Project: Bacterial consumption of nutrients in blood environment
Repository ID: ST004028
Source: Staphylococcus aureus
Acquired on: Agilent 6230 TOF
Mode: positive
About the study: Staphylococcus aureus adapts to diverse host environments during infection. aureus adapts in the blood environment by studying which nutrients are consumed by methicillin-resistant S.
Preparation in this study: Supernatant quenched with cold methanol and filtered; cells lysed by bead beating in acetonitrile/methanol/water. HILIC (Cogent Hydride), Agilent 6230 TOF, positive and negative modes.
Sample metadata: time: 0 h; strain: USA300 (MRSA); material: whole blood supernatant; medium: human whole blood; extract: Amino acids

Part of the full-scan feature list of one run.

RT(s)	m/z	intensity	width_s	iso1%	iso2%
535	257.153	3.2e5	9	12	-
535	181.100	1.0e5	13	-	-
535	119.102	7.6e4	6	13	-
536	371.248	1.3e6	20	21	4
536	191.179	1.1e5	15	13	-
536	247.243	5.3e4	15	18	-
539	117.096	2.4e5	57	-	-
539	927.661	5.3e4	13	59	18
540	131.164	1.2e5	107	-	-
541	483.321	1.1e5	16	56	-
541	147.983	1.0e5	87	5	8
543	115.129	9.4e4	6	-	-
546	190.921	6.0e4	6	-	-
551	229.162	7.7e4	26	-	-
551	190.918	6.1e4	110	-	-
555	141.120	5.8e4	57	-	-
557	122.930	3.0e5	55	-	-
562	491.309	2.8e5	15	56	-
563	122.920	2.9e5	21	-	-
563	491.300	2.8e5	12	57	-
563	943.635	1.6e5	14	55	24
563	483.313	9.5e4	12	58	-
563	533.283	5.4e4	12	54	-
564	533.291	5.1e4	16	57	-
568	162.120	1.4e6	23	-	-
569	162.109	1.4e6	21	11	1
569	200.066	7.0e5	21	8	8
569	415.268	2.9e5	21	22	5
569	98.999	1.7e5	21	-	-
569	163.099	1.5e5	12	-	-
570	200.077	7.0e5	23	8	8
571	415.278	2.8e5	27	22	5
572	98.004	7.8e4	21	-	-
572	141.109	5.5e4	21	-	-
574	399.128	1.3e5	219	-	-
575	399.120	1.2e5	21	-	-
576	99.007	1.7e5	168	-	-
578	121.011	4.3e5	21	-	-
578	115.118	1.2e5	21	-	-
578	132.135	6.3e4	21	-	-
582	79.993	3.3e6	167	3	8
582	155.053	1.8e5	164	-	-
582	273.085	1.7e5	34	14	9
584	97.009	2.2e6	169	4	-
584	160.141	1.4e5	28	10	-
586	138.037	5.9e5	135	-	-
586	121.020	4.2e5	137	-	-
586	255.173	1.1e5	94	15	-
590	146.123	1.7e5	20	-	-
600	229.162	9.0e4	22	-	-
605	241.038	9.4e4	16	-	-
610	254.170	7.1e5	93	-	-
620	106.112	5.4e4	53	-	-
628	241.037	1.9e5	11	9	10
641	298.134	5.6e4	16	20	-
642	273.081	2.5e5	18	15	10
642	235.125	1.8e5	16	14	-
642	257.107	1.6e5	16	14	-
645	74.099	6.0e6	197	-	-
649	75.102	3.0e5	196	-	-
651	115.125	1.9e5	179	-	-
652	226.161	8.3e4	12	16	-
664	102.128	1.8e5	149	-	-
668	258.115	1.1e5	8	-	-
669	104.109	1.8e7	18	8	1
669	207.211	1.2e5	8	13	-
669	280.098	8.9e4	8	-	-
670	243.187	6.2e4	8	18	35
671	60.080	2.1e5	75	5	-
675	152.119	5.4e4	19	-	-
681	296.072	5.7e5	6	10	9
681	280.098	4.0e5	5	11	-
681	258.116	1.6e5	6	-	-
681	537.200	1.0e5	5	-	-
681	348.086	5.4e4	5	-	-
684	213.128	5.7e4	10	15	-
685	94.067	1.6e5	20	-	-
685	213.130	5.6e4	14	15	-
687	141.115	1.7e5	34	9	-
687	132.142	9.8e4	184	-	-
687	132.005	9.3e4	79	-	-
687	199.113	8.4e4	8	-	-
688	101.075	3.4e5	218	-	-
688	90.978	1.3e5	78	-	-
688	199.115	6.8e4	11	-	-
689	131.118	9.7e4	33	-	-
689	247.166	5.3e4	7	16	-
690	173.033	6.6e4	79	-	-
690	171.190	5.3e4	228	15	-
691	130.162	1.5e6	264	11	-
691	190.050	6.8e4	79	11	-
691	87.093	6.0e4	142	-	-
691	173.081	5.6e4	18	-	-
692	90.091	5.3e4	74	-	-
695	194.121	5.3e4	57	-	-
696	194.036	5.2e4	12	-	-
698	83.061	6.0e4	107	-	-
700	229.156	1.2e5	27	-	-
702	156.079	2.1e6	13	8	1
702	178.061	1.6e5	12	-	-
